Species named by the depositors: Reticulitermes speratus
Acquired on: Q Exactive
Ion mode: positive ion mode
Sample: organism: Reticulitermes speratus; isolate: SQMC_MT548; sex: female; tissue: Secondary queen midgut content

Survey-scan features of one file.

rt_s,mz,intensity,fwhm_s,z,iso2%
1740,460.415,4.5e4,11,-,-
1740,614.484,3.3e4,64,-,-
1740,335.971,2.8e4,29,-,-
1740,274.159,2.3e4,24,-,-
1742,315.253,5.7e4,18,-,-
1742,423.777,5.1e4,24,-,-
1742,359.994,3.8e4,34,-,-
1742,245.175,3.6e4,38,-,-
1742,289.237,2.4e4,23,-,-
1744,458.420,5.5e4,16,-,-
1744,357.300,4.5e4,44,-,-
1744,850.543,4.0e4,16,-,-
1744,328.011,2.8e4,106,-,-
1744,320.207,2.4e4,131,-,-
1744,306.894,2.3e4,39,-,-
1745,255.944,3.1e4,88,-,-
1745,386.254,2.7e4,26,-,-
1745,433.214,2.6e4,71,-,-
1745,314.944,2.4e4,65,-,-
1745,236.113,2.3e4,38,-,-
1747,916.569,4.5e4,36,-,-
1747,298.073,3.1e4,26,-,-
1747,373.963,3.0e4,108,-,-
1747,653.415,2.5e4,101,-,-
1747,365.866,2.3e4,99,-,-
1748,533.842,3.9e4,44,-,-
1748,348.922,3.8e4,18,-,-
1748,350.892,2.8e4,59,-,-
1748,761.221,2.4e4,117,-,-
1748,224.152,2.4e4,14,-,-
1750,429.089,1.2e5,11,1,-
1750,702.536,3.4e4,41,-,-
1750,241.204,3.0e4,40,-,-
1752,650.478,8.0e4,34,1,-
1752,489.146,4.3e4,17,-,-
1752,512.331,3.8e4,36,-,-
1752,784.490,3.1e4,21,-,-
1752,395.277,2.6e4,15,-,-
1754,485.303,4.6e4,15,-,-
1754,385.220,3.9e4,50,-,-
1754,323.957,3.0e4,32,-,-
1754,306.894,2.4e4,11,-,-
1756,469.329,3.3e4,10,-,-
1756,332.068,2.9e4,71,-,-
1756,249.155,2.8e4,66,-,-
1758,304.896,1.0e5,670,-,-
1758,794.325,2.7e4,26,-,-
1758,555.354,2.6e4,53,-,-
1760,383.399,6.5e4,9,-,-
1760,513.843,4.0e4,17,-,-
1760,476.307,3.1e4,210,-,-
1762,492.441,3.0e4,11,-,-
1762,304.189,2.8e4,37,-,-
1763,416.389,8.0e4,10,1,-
1763,678.507,5.8e4,15,-,-
1763,713.500,3.3e4,6,-,-
1765,697.526,7.9e4,10,-,-
1765,900.560,5.8e4,10,1,-
1765,349.997,3.7e4,57,-,-
1766,590.442,4.1e4,10,-,-
1766,460.415,4.0e4,8,-,-
1766,345.939,2.7e4,123,-,-
1766,264.976,2.7e4,13,-,-
1766,241.216,2.3e4,35,-,-
1768,425.363,2.9e4,83,-,-
1768,676.298,2.4e4,113,-,-
1771,850.252,1.2e5,11,-,-
1771,851.253,1.2e5,11,-,-
1771,852.251,1.1e5,11,1,-
1771,881.516,7.5e4,9,1,-
1771,897.488,3.8e4,11,-,-
1771,658.510,3.4e4,21,-,-
1771,304.272,3.1e4,47,-,-
1771,806.556,3.1e4,23,-,-
1771,754.539,3.0e4,17,-,-
1771,399.347,2.4e4,17,-,-
1773,433.214,3.0e4,38,-,-
1773,293.884,2.7e4,46,-,-
1773,388.342,2.3e4,39,-,-
1775,832.571,9.2e4,26,1,-
1775,712.471,4.1e4,7,-,-
1775,900.417,3.3e4,8,-,-
1775,335.222,2.8e4,28,-,-
1777,953.326,3.6e4,7,-,-
1777,273.062,3.0e4,25,-,-
1777,687.545,2.4e4,16,-,-
1777,387.952,2.4e4,22,-,-
1779,626.216,8.1e4,9,1,-
1781,242.925,4.3e4,255,-,-
1781,237.112,2.4e4,56,-,-
1781,264.976,2.3e4,58,-,-
1781,319.055,2.3e4,45,-,-
1782,220.935,8.4e4,848,-,-
1786,236.957,2.3e4,31,-,-
1788,614.484,3.3e4,171,-,-
1788,828.517,2.4e4,56,-,-
1789,633.497,2.9e4,9,-,-
1789,321.206,2.7e4,180,-,-
1789,441.298,2.2e4,42,-,-
1791,476.307,2.7e4,98,-,-
1791,833.242,2.4e4,44,-,-
1795,639.484,5.6e4,15,1,-
1795,437.318,5.1e4,11,1,-
1795,705.526,4.7e4,26,-,-
1795,304.263,4.4e4,13,-,-
1795,388.857,2.9e4,109,-,-
1795,310.977,2.9e4,47,-,-
1795,383.331,2.6e4,8,-,-
1795,252.123,2.4e4,21,-,-
1795,784.490,2.4e4,24,-,-
1795,366.373,2.2e4,7,-,-
1797,258.899,3.0e4,92,-,-
1798,239.143,2.3e4,36,-,-
1802,304.234,3.8e4,10,-,-
1803,804.555,2.3e4,9,-,-
1805,704.523,1.2e5,28,-,-
1805,790.523,5.1e4,15,1,-
1805,746.563,3.4e4,30,-,-
1807,274.018,2.2e4,25,-,-
1809,513.843,1.0e5,7,-,-
1810,338.842,2.7e4,23,-,-
1812,780.554,3.3e4,17,-,-
1812,441.888,2.5e4,104,-,-
1814,717.554,5.8e4,13,1,-
1814,489.398,2.5e4,38,-,-
1814,778.538,2.5e4,7,-,-
1816,304.305,2.9e4,121,-,-
1816,394.353,2.9e4,71,-,-
1818,360.990,1.3e5,8,-,-
1818,331.974,3.9e4,20,-,-
1818,289.990,3.1e4,20,-,-
1818,330.916,2.6e4,15,-,-
1818,271.916,2.5e4,28,-,-
1818,312.943,2.5e4,19,-,-
1818,960.595,2.5e4,18,-,-
1818,387.952,2.3e4,47,-,-
1818,537.356,2.3e4,19,-,-
1818,339.904,2.3e4,15,-,-
1820,516.426,1.0e5,10,1,-
1820,692.523,4.4e4,13,-,-
1821,689.559,5.9e4,13,1,-
1821,699.541,2.3e4,9,-,-
1823,531.408,9.0e4,11,1,-
1823,315.141,2.7e4,54,-,-
1823,653.416,2.3e4,46,-,-
1827,316.986,2.3e4,169,-,-
1829,277.910,2.7e4,116,-,-
1829,337.196,2.3e4,43,-,-
1830,662.476,1.1e5,13,1,-
1832,564.252,3.3e4,11,-,-
1832,873.488,2.4e4,8,-,-
1832,383.331,2.3e4,20,-,-
1834,230.124,3.7e4,13,-,-
1834,555.855,2.4e4,25,-,-
1835,754.538,3.0e4,19,1,-
1837,350.892,2.6e4,48,-,-
1838,752.522,3.7e4,13,-,-
1838,287.089,2.7e4,15,-,-
1838,719.571,2.5e4,12,-,-
1838,313.037,2.3e4,46,-,-
1838,828.518,2.3e4,49,-,-
1840,565.363,3.3e4,42,-,-
1840,348.071,3.0e4,52,-,-
1842,689.560,1.1e5,17,1,-
1842,388.342,2.6e4,64,-,-
1844,436.342,3.7e4,64,-,-
1844,791.528,2.9e4,39,-,-
1844,304.272,2.8e4,9,-,-
1844,338.009,2.7e4,181,-,-
1845,876.561,8.2e4,12,1,-
1845,659.513,8.2e4,15,1,-
1845,692.523,2.8e4,9,-,-
1845,513.842,2.5e4,41,-,-
1845,285.154,2.4e4,22,-,-
1845,834.240,2.4e4,18,-,-
1847,697.227,2.5e4,25,-,-
1847,564.429,2.5e4,6,-,-
1849,304.266,6.7e4,85,-,-
1849,688.492,6.1e4,10,1,-
1849,323.932,2.4e4,128,-,-
1850,411.362,3.1e4,11,-,-
1850,809.573,2.6e4,11,-,-
1852,840.560,2.7e4,13,-,-
1852,879.499,2.7e4,12,-,-
1853,873.488,9.6e4,10,1,-
1853,640.587,7.0e4,10,1,-
1853,835.533,5.3e4,10,1,-
1853,575.504,3.7e4,9,-,-
1853,323.957,3.0e4,18,-,-
1855,619.518,7.3e4,12,1,-
1855,492.441,5.1e4,11,-,-
1855,895.472,3.8e4,9,-,-
1855,304.263,3.4e4,44,-,-
1855,260.154,3.0e4,50,-,-
1857,719.542,4.3e4,59,-,-
1857,252.882,3.2e4,321,-,-
1859,808.571,7.5e4,21,-,-
1859,465.145,2.6e4,48,-,-
1859,274.274,2.6e4,139,-,-
1859,254.031,2.2e4,9,-,-
1861,238.907,2.4e4,32,-,-
1861,446.121,2.3e4,50,-,-
1862,677.524,1.1e5,12,-,-
1862,658.528,5.4e4,10,-,-
1862,719.570,4.2e4,27,-,-
1862,447.347,2.5e4,10,-,-
1864,923.504,1.2e5,13,1,-
1864,780.554,4.5e4,31,1,-
1864,832.241,3.6e4,46,-,-
1864,929.515,3.3e4,9,-,-
1864,297.082,2.6e4,59,-,-
1868,522.150,8.6e4,15,1,-
1868,945.488,3.6e4,11,-,-
1871,718.539,8.6e4,50,-,-
1871,710.474,3.5e4,15,-,-
1871,555.354,2.4e4,17,-,-
1873,683.510,1.1e5,12,-,-
1873,905.513,1.1e5,12,1,-
1873,723.542,1.0e5,15,1,-
1873,631.518,6.6e4,21,-,-
1873,739.516,5.4e4,17,1,-
1873,699.483,5.3e4,14,-,-
1873,914.465,4.1e4,10,-,-
1873,744.261,3.9e4,14,-,-
1873,276.121,2.9e4,31,-,-
1873,681.253,2.8e4,32,-,-
1873,251.047,2.7e4,33,-,-
1873,254.212,2.6e4,55,-,-
1873,452.322,2.5e4,30,-,-
1876,601.519,1.2e5,12,1,-
1876,921.488,1.1e5,14,1,-
1876,937.461,4.3e4,12,-,-
1876,778.536,3.6e4,26,-,-
1876,243.043,3.6e4,17,-,-
1876,917.471,3.3e4,10,-,-
1876,745.263,3.3e4,10,-,-
1876,594.525,2.8e4,34,-,-
1876,270.279,2.7e4,31,-,-
1876,687.202,2.7e4,44,-,-
1876,983.456,2.6e4,10,-,-
1878,691.575,8.0e4,11,1,-
1878,676.492,6.4e4,16,-,-
1878,760.513,2.5e4,20,-,-
1881,441.298,3.7e4,46,-,-
1881,632.521,3.3e4,15,-,-
1881,350.982,3.2e4,26,-,-
1881,304.272,3.1e4,22,-,-
1881,720.556,3.1e4,32,-,-
1881,240.930,2.5e4,9,-,-
1883,513.842,4.8e4,7,-,-
1883,228.979,2.9e4,142,-,-
1883,571.905,2.6e4,16,-,-
1883,766.533,2.4e4,12,-,-
1884,409.383,9.2e4,10,1,-
1884,490.462,5.2e4,10,-,-
1884,699.507,4.5e4,7,-,-
1884,304.234,4.1e4,26,-,-
1884,1065.706,2.4e4,7,-,-
1886,305.215,2.8e4,74,-,-
1888,394.353,2.4e4,22,-,-
1888,769.499,2.3e4,11,-,-
1890,764.544,8.6e4,11,1,-
1890,318.227,2.7e4,135,-,-
1892,426.431,3.3e4,9,-,-
1894,924.272,1.1e5,12,-,-
1894,925.273,1.0e5,10,1,58
1894,699.483,6.1e4,22,-,-
1894,688.492,5.8e4,13,-,-
1894,810.528,3.6e4,36,1,-
1894,705.492,3.3e4,22,-,-
1894,395.277,2.5e4,121,-,-
1894,354.115,2.2e4,33,-,-
1895,725.558,1.2e5,14,1,-
1897,866.576,9.9e4,12,1,-
1897,659.513,2.7e4,38,-,-
1897,721.466,2.5e4,14,-,-
1897,313.037,2.2e4,10,-,-
1900,707.542,7.6e4,12,1,-
1900,871.531,3.4e4,8,-,-
1900,515.179,3.4e4,33,-,-
1902,786.529,1.2e5,22,1,-
1902,716.567,4.0e4,8,-,-
1902,304.190,2.6e4,24,-,-
1904,665.500,8.8e4,16,-,-
1904,399.362,5.2e4,12,-,-
1904,902.576,3.4e4,12,-,-
1904,283.225,2.9e4,124,-,-
1904,808.511,2.8e4,26,1,-
1904,304.302,2.5e4,43,-,-
1904,262.165,2.4e4,144,-,-
1906,681.473,3.9e4,29,1,-
1906,676.492,3.7e4,9,-,-
1906,323.932,2.4e4,33,-,-
1908,472.436,6.6e4,16,-,-
1908,820.525,5.9e4,12,1,-
1908,455.410,4.3e4,9,-,-
1908,814.521,4.0e4,16,1,-
1908,788.533,2.7e4,26,-,-
1908,493.366,2.7e4,7,-,-
1908,320.207,2.2e4,38,-,-
1908,452.322,2.2e4,7,-,-
1910,714.508,8.0e4,24,1,-
1910,790.559,3.7e4,14,-,-
1910,680.547,2.8e4,15,-,-
1911,873.546,3.2e4,27,-,-
1911,702.536,2.9e4,55,-,-
1911,355.284,2.4e4,29,-,-
1913,365.866,2.2e4,26,-,-
1916,706.584,4.7e4,14,-,-
1916,771.574,3.4e4,13,-,-
1916,307.256,3.4e4,13,-,-
1916,784.490,2.6e4,24,-,-
1918,802.493,3.9e4,12,-,-
1918,533.843,3.9e4,42,-,-
1918,522.598,3.6e4,10,-,-
1918,828.517,2.9e4,40,-,-
1918,328.285,2.9e4,9,-,-
1918,323.957,2.6e4,10,-,-
1919,904.593,4.0e4,8,-,-
1919,386.254,2.5e4,103,-,-
1919,373.963,2.4e4,57,-,-
1921,702.508,3.9e4,9,-,-
1921,282.279,2.9e4,19,-,-
1921,241.216,2.4e4,10,-,-
1921,237.112,2.4e4,17,-,-
1923,393.066,9.7e4,10,-,-
1923,513.843,4.3e4,14,-,-
1925,716.566,9.5e4,12,-,-
1925,289.228,7.8e4,145,-,-
1925,343.173,4.4e4,66,-,-
1927,647.540,1.0e5,12,-,-
1927,362.991,1.0e5,64,-,-
1927,854.576,9.5e4,14,-,-
1927,764.523,7.6e4,11,-,-
1927,332.279,5.7e4,12,-,-
1927,613.183,5.5e4,20,-,-
1927,452.322,3.7e4,21,-,-
1927,222.170,3.5e4,33,-,-
1927,446.120,3.2e4,60,-,-
1927,447.347,3.1e4,47,-,-
1927,372.883,3.1e4,27,-,-
1929,533.341,1.1e5,18,-,-
1929,683.489,9.5e4,14,-,-
1929,414.173,7.5e4,49,-,-
1929,285.969,5.4e4,35,-,-
1929,653.416,4.0e4,21,-,-
1929,343.284,4.0e4,20,-,-
1929,244.191,3.4e4,21,-,-
1929,249.185,3.2e4,20,-,-
1929,379.098,2.9e4,199,-,-
1929,231.971,2.4e4,30,-,-
1932,327.078,9.7e4,84,-,-
1932,905.596,7.9e4,10,-,-
1932,447.396,7.8e4,95,-,-
1932,423.777,5.1e4,7,-,-
1932,304.176,4.7e4,16,-,-
1932,366.866,4.3e4,24,-,-
1932,245.175,4.0e4,23,-,-
1932,335.033,3.9e4,106,-,-
1932,298.073,2.8e4,63,-,-
1933,345.018,3.5e4,10,-,-
1933,433.214,3.3e4,58,-,-
1933,348.071,2.9e4,33,-,-
1933,348.922,2.8e4,54,-,-
1933,237.148,2.7e4,16,-,-
1935,295.956,9.4e4,32,-,-
1935,378.978,5.8e4,32,-,-
1937,770.569,1.1e5,22,1,-
1937,691.538,7.4e4,14,1,-
1937,322.868,3.5e4,14,-,-
1937,254.881,3.3e4,75,-,-
1937,236.113,2.5e4,63,-,-
1937,388.857,2.4e4,64,-,-
1939,778.479,1.0e5,10,1,-
1939,586.439,4.3e4,10,-,-
1939,252.882,3.2e4,57,-,-
1942,360.990,8.9e4,16,-,-
1942,304.267,6.4e4,46,-,-
1942,784.488,5.3e4,10,-,-
1942,683.512,4.2e4,10,-,-
1942,238.907,2.5e4,53,-,-
1942,331.974,2.3e4,11,-,-
1944,770.511,8.9e4,22,1,-
1944,368.389,8.6e4,11,-,-
1944,304.230,5.7e4,16,-,-
1944,765.526,4.1e4,14,-,-
1944,700.572,3.5e4,11,-,-
1944,349.997,2.6e4,57,-,-
1946,697.526,6.6e4,20,1,-
1946,822.524,2.2e4,15,-,-
1948,548.445,7.1e4,10,-,-
1948,532.470,6.1e4,10,-,-
1948,339.131,5.0e4,63,-,-
1948,492.478,4.7e4,8,-,-
1948,814.521,4.1e4,14,-,-
1948,833.242,2.7e4,12,-,-
1950,854.576,1.2e5,15,1,-
1950,728.523,8.5e4,9,1,-
1950,828.517,3.2e4,23,-,-
1950,875.503,3.0e4,11,-,-
